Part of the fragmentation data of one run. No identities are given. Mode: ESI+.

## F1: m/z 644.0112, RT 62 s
165.9462  45, 177.9695  44, 270.0517  22, 338.9824  72, 362.8696  50, 393.9961  52, 394.0144  59, 431.0080  26, 443.8146  52, 457.9617  50, 475.7736  36, 538.0057  44, 541.0029  57, 561.9981  56, 565.7800  79, 582.0048  43, 582.0645  69, 601.9578  46, 602.0252  100, 603.0250  52, 612.6788  47, 619.9858  24, 622.0538  58, 637.9785  38, 639.9937  91

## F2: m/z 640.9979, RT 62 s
280.9408  43, 352.0758  29, 436.0186  25, 451.7052  32, 455.9669  12, 504.7610  29, 520.7805  31, 539.6483  13, 540.0393  16, 548.9163  25, 559.9617  18, 582.0491  21, 582.0920  31, 602.0001  100, 602.1046  45, 602.1736  22, 620.4151  23

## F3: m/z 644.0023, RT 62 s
126.0142  5, 155.1263  5, 231.0211  5, 268.9351  7, 274.9588  7, 315.0163  7, 331.9518  5, 351.9647  7, 371.9621  5, 432.9441  4, 433.0881  5, 454.1066  3, 459.9766  7, 468.9773  5, 538.0113  5, 540.0151  4, 562.0125  3, 597.9730  4, 598.0106  3, 600.2266  4, 601.9749  3, 602.0163  12, 603.0234  6, 603.0449  6, 623.0338  5, 639.9413  4, 639.9815  7, 644.0073  100

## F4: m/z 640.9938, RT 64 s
378.8509  7, 447.7695  6, 459.0287  7, 539.9976  8, 541.0276  10, 543.0023  9, 557.8270  13, 569.0235  11, 570.0483  6, 579.1725  7, 582.0190  10, 582.0397  12, 586.6870  10, 599.5510  6, 601.9508  5, 602.0192  100, 603.0276  11, 604.2825  4, 617.9710  10, 622.0079  7, 622.0395  16

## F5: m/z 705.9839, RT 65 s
317.9080  11, 433.3109  6, 442.7655  6, 517.9029  8, 522.0361  9, 538.0112  5, 561.0835  11, 602.0284  60, 602.0817  10, 603.0378  10, 636.2039  7, 639.9810  4, 643.9589  11, 644.0165  100, 645.0298  9, 657.9534  4, 660.1619  7, 662.0030  7, 665.9658  9, 677.9955  4, 685.9620  14, 687.9856  5, 690.7552  12, 690.9950  5

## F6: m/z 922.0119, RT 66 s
136.9826  9, 239.8876  12, 246.9922  13, 254.9510  6, 305.8237  7, 540.0591  8, 586.9404  12, 644.0109  12, 659.9870  11, 713.9634  8, 736.0001  10, 739.9543  6, 922.0096  100

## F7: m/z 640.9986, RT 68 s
303.0950  20, 368.9217  13, 370.9611  10, 384.8247  11, 393.9718  14, 394.1273  19, 394.9721  13, 434.8050  12, 450.7762  8, 485.7401  14, 517.9669  18, 539.9858  14, 540.0258  21, 560.0306  13, 592.2147  16, 600.7289  16, 602.0231  100, 603.0055  27, 619.9586  16, 622.0223  16

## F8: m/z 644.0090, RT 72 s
274.9341  8, 308.0033  12, 375.9568  6, 393.9785  8, 455.9872  9, 457.9840  9, 477.9884  11, 499.9807  5, 518.2977  4, 520.0010  13, 520.7991  6, 521.0005  5, 537.9724  6, 538.0018  5, 539.0162  5, 548.8625  6, 561.9986  10, 562.0300  7, 582.0373  7, 586.9317  8, 601.3008  7, 602.0225  24, 602.1516  5, 603.0504  5, 604.0481  12, 630.9984  10, 639.9569  7, 644.0137  100

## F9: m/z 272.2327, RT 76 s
99.8690  5, 100.0704  7, 100.1099  42, 101.1105  12, 110.0444  6, 129.0845  5, 139.0810  6, 169.0181  3, 170.9201  6, 172.9547  8, 181.1593  9, 183.1449  6, 206.1851  3, 209.1606  41, 210.1619  7, 227.1732  100, 227.2593  6, 227.8259  2, 228.1756  8, 229.1820  3, 242.0892  4

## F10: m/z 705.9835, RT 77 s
265.8937  18, 270.9673  14, 288.8608  11, 393.9487  14, 394.8153  15, 479.1093  12, 533.1452  10, 537.9406  16, 549.0446  11, 570.7449  12, 571.9163  10, 594.2408  10, 601.9244  29, 601.9720  14, 602.0200  64, 602.0870  13, 602.9777  11, 603.0218  12, 621.9653  13, 643.9857  100, 644.9578  12, 645.0113  17, 647.7478  11, 679.9661  13, 683.9947  13, 685.8778  23, 685.9470  29, 686.8275  17

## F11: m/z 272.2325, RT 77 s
100.0782  6, 100.1120  100, 111.0435  7, 127.0926  12, 139.0954  5, 140.0907  5, 167.9890  7, 199.1765  6, 209.1614  26, 210.1537  10, 210.1911  4, 227.1792  58, 228.0521  4, 228.1744  10, 228.2171  2

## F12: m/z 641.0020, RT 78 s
249.1512  20, 258.1072  11, 290.9814  18, 293.2181  7, 310.7505  11, 347.9906  6, 445.8927  5, 468.7511  9, 504.9444  10, 515.1049  9, 519.9852  16, 522.0104  9, 524.8525  8, 539.9974  7, 545.1232  6, 582.0059  20, 602.0197  100, 602.9382  10, 603.0479  12, 614.3092  14

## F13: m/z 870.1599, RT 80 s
158.9604  4, 208.8628  4, 242.9164  4, 248.8945  5, 249.0979  4, 249.1277  15, 249.1628  100, 249.2061  3, 250.1577  17, 250.2903  2, 251.1712  3, 523.0336  3, 584.7074  3, 622.0494  2, 644.0109  4, 645.0307  5, 667.1458  2, 697.9473  3, 706.0076  4, 711.6768  3, 732.7045  3, 761.8843  4, 784.5327  2, 795.0032  2

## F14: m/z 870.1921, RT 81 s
249.0956  26, 249.1751  100, 250.1046  3, 250.1395  6, 250.1918  14, 251.0136  3, 344.7667  4, 447.1250  4, 450.5430  5, 474.8499  3, 521.3929  4, 555.0659  6, 612.9692  4, 617.5469  2, 621.9282  4, 622.8250  4, 632.0476  4, 644.9620  3, 673.8420  3, 713.8672  3, 755.7013  3, 785.0719  3

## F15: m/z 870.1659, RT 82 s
214.0007  7, 224.8430  6, 248.1225  4, 249.1620  100, 249.2039  16, 250.1537  14, 250.1833  20, 286.9619  6, 341.9742  10, 404.8247  4, 457.8238  7, 643.9273  5, 673.9808  7, 706.0001  11, 707.0051  4, 746.9995  6

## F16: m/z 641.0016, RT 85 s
309.0027  13, 341.2232  9, 373.9739  16, 391.9951  15, 393.9707  11, 446.7190  12, 455.9292  6, 478.9025  15, 493.8179  16, 499.7152  11, 506.7693  10, 537.8575  14, 538.0211  14, 539.8659  13, 539.9771  6, 540.0252  13, 546.9226  15, 548.8364  7, 551.1083  17, 600.9952  14, 602.0323  100, 602.0927  13, 603.0083  20, 603.0462  20, 622.0453  7, 637.9851  15, 638.7292  7

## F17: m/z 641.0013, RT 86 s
309.9632  10, 406.9854  12, 436.8757  11, 437.8392  14, 502.0283  11, 503.0066  13, 536.6268  14, 538.0010  16, 538.0405  11, 539.9926  15, 542.0568  18, 561.9753  7, 582.0143  28, 596.0399  12, 601.9282  42, 602.0184  100, 602.4137  8, 602.7448  8, 602.8623  13, 603.0342  18, 604.0178  13, 606.1895  14, 622.0034  16, 635.2632  9, 637.9889  8, 638.9402  15, 638.9829  10, 641.0029  12

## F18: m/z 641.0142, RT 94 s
126.0104  20, 269.9649  28, 305.3154  26, 337.4099  36, 448.1682  14, 507.3512  31, 518.0473  18, 525.0070  17, 538.1428  26, 540.1325  14, 544.0528  18, 562.0528  24, 578.0056  25, 582.0513  13, 601.8004  31, 601.9127  36, 601.9396  57, 602.0014  100, 602.0625  90, 602.1293  20, 602.1802  21, 602.9628  21, 603.0543  19, 603.1089  14, 603.1464  39, 603.1862  34, 617.8331  20, 637.8523  15

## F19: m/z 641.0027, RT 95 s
309.1222  18, 334.9807  23, 371.9735  11, 376.0172  19, 435.1404  14, 455.9916  13, 499.9987  16, 517.9727  14, 518.9908  15, 519.6238  10, 522.8046  8, 540.0226  12, 558.0141  9, 601.9520  12, 602.0164  100, 602.0961  31, 602.1551  11, 602.1985  18, 603.0443  17, 604.0292  9, 619.8928  17, 619.9984  15, 624.6653  13, 631.3876  6, 634.7643  9, 637.9474  16, 638.0093  18, 641.0064  15

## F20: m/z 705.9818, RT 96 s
237.0058  16, 379.0333  11, 397.7522  11, 408.8203  8, 432.7202  13, 455.9884  16, 477.8972  10, 497.7604  9, 512.9421  7, 540.0057  10, 559.9528  10, 582.0565  9, 600.9769  13, 601.8823  10, 602.0197  53, 602.0883  12, 623.8599  14, 638.0352  11, 639.9283  9, 643.9244  9, 644.0129  52, 644.8924  12, 644.9734  9, 645.2914  8, 685.7731  9, 685.9590  13, 689.9776  12, 705.9794  100

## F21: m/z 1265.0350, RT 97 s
485.7427  10, 490.9643  8, 533.7094  7, 556.6403  12, 556.8021  8, 565.0027  7, 576.6434  11, 591.6579  11, 602.5927  9, 643.2053  10, 643.9059  7, 644.0034  100, 644.9971  33, 646.6192  8, 648.5237  6, 705.9661  5, 837.1301  19, 902.8398  7, 995.7883  8, 1081.6428  10

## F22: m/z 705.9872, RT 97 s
140.0252  15, 229.0518  12, 287.2137  10, 301.0162  12, 304.9236  14, 316.9405  18, 354.0191  16, 396.2683  6, 438.8771  12, 470.7418  11, 481.9716  15, 493.9291  10, 499.1703  14, 504.6866  12, 505.3994  16, 540.7609  9, 583.0184  18, 599.9628  9, 601.8665  18, 602.0266  100, 603.0244  10, 644.0248  94, 645.0256  19, 646.0382  12, 678.2616  11, 684.0043  15, 685.9548  15, 705.9874  55

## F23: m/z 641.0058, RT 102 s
191.2217  5, 270.0427  6, 270.8530  4, 338.8284  11, 370.9703  6, 385.1875  8, 404.0923  9, 455.9664  9, 458.0298  7, 478.0432  4, 504.7975  7, 536.7843  7, 540.0429  4, 554.7808  11, 561.9922  5, 574.7578  7, 582.0490  8, 601.9537  11, 602.0124  100, 602.1096  9, 603.0033  13, 603.9938  6, 604.0427  8, 627.2288  5

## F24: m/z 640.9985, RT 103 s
289.9383  11, 293.9204  6, 330.9906  11, 350.9673  11, 392.9773  12, 416.9499  10, 443.1273  9, 456.0158  8, 456.9853  15, 472.9784  11, 540.0007  9, 562.0186  15, 580.9528  9, 582.0085  16, 582.9669  9, 601.8992  11, 601.9398  15, 602.0338  100, 603.0388  19, 604.0393  7, 631.9875  8, 637.9867  11

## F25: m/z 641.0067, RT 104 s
246.8513  13, 263.8818  24, 350.8062  24, 354.7973  8, 413.2625  33, 425.7507  11, 440.7485  15, 453.9842  29, 455.9781  42, 508.7166  24, 517.9683  19, 539.9903  26, 561.9781  18, 582.0005  34, 601.8579  18, 601.8986  18, 601.9908  100, 602.0220  75, 602.9799  14, 603.0366  46, 603.1683  14, 615.3543  14, 621.9808  20, 641.0045  64

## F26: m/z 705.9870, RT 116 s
159.0018  12, 290.0016  7, 332.9329  7, 343.9016  7, 445.0609  8, 478.7278  7, 518.0445  7, 533.8015  6, 537.0935  12, 540.0037  12, 548.8727  6, 582.0073  14, 602.0159  70, 604.3819  5, 605.9950  7, 612.5522  5, 622.0297  7, 643.9951  70, 645.9896  7, 657.9656  6, 659.9756  5, 665.9780  6, 685.9617  18, 686.8906  8, 686.9758  10, 690.0135  7, 697.9549  5, 705.9820  100

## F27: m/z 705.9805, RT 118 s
191.0621  12, 336.9668  13, 343.8312  10, 399.8720  13, 468.6899  13, 468.8205  14, 477.9890  16, 478.9875  7, 514.8016  11, 534.2308  8, 540.0138  9, 556.7668  17, 559.0765  9, 562.0227  7, 562.9934  14, 582.0070  10, 595.9832  9, 602.0166  50, 620.0298  12, 622.0347  21, 644.0139  96, 645.0209  22, 646.0134  14, 658.9955  12, 685.9996  13, 686.0677  11, 686.3787  10, 705.9866  100

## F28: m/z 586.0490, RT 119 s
290.9320  7, 292.9741  13, 357.9263  4, 393.9174  13, 413.9846  6, 455.9784  5, 457.0044  5, 457.9308  9, 489.7498  5, 496.0096  7, 557.9595  9, 558.0137  100, 559.0298  20, 560.0109  8, 586.0482  16

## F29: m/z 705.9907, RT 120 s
364.9306  11, 371.0681  4, 415.1324  8, 461.7825  8, 517.9999  9, 538.0016  6, 550.7900  8, 553.9670  7, 555.5751  11, 555.9543  7, 556.7432  8, 562.0174  11, 575.9716  6, 582.0170  18, 583.0186  6, 601.9855  5, 602.0328  47, 622.0507  9, 641.2337  10, 644.0224  83, 645.0369  19, 659.9720  8, 665.9603  8, 685.9864  9, 693.9594  4, 705.9904  100

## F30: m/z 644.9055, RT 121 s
198.9432  51, 220.0597  74, 330.9575  100, 362.8579  60, 448.9355  63, 486.7766  57, 517.8546  68, 562.0832  77, 586.9536  61, 601.8651  73, 601.9162  49, 602.0363  54, 602.0800  58, 602.1526  37, 602.1959  81, 621.0663  67, 638.9744  64, 641.8182  29

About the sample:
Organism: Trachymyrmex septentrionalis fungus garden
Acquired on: maXis
Preparation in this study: Fungus gardens extracted with dichloromethane:methanol 2:1; UltiMate 3000 UPLC, Kinetex C18 1.7 um 50x2.1 mm column, maXis Q-TOF, ESI positive.
Sample: material: fungus garden; extract: dichloromethane-methanol 2:1; method: reverse phase C18, ESI positive, maXis Q-TOF; latitude and longitude as deposited: 34.58 N, 78.45 W
Dataset: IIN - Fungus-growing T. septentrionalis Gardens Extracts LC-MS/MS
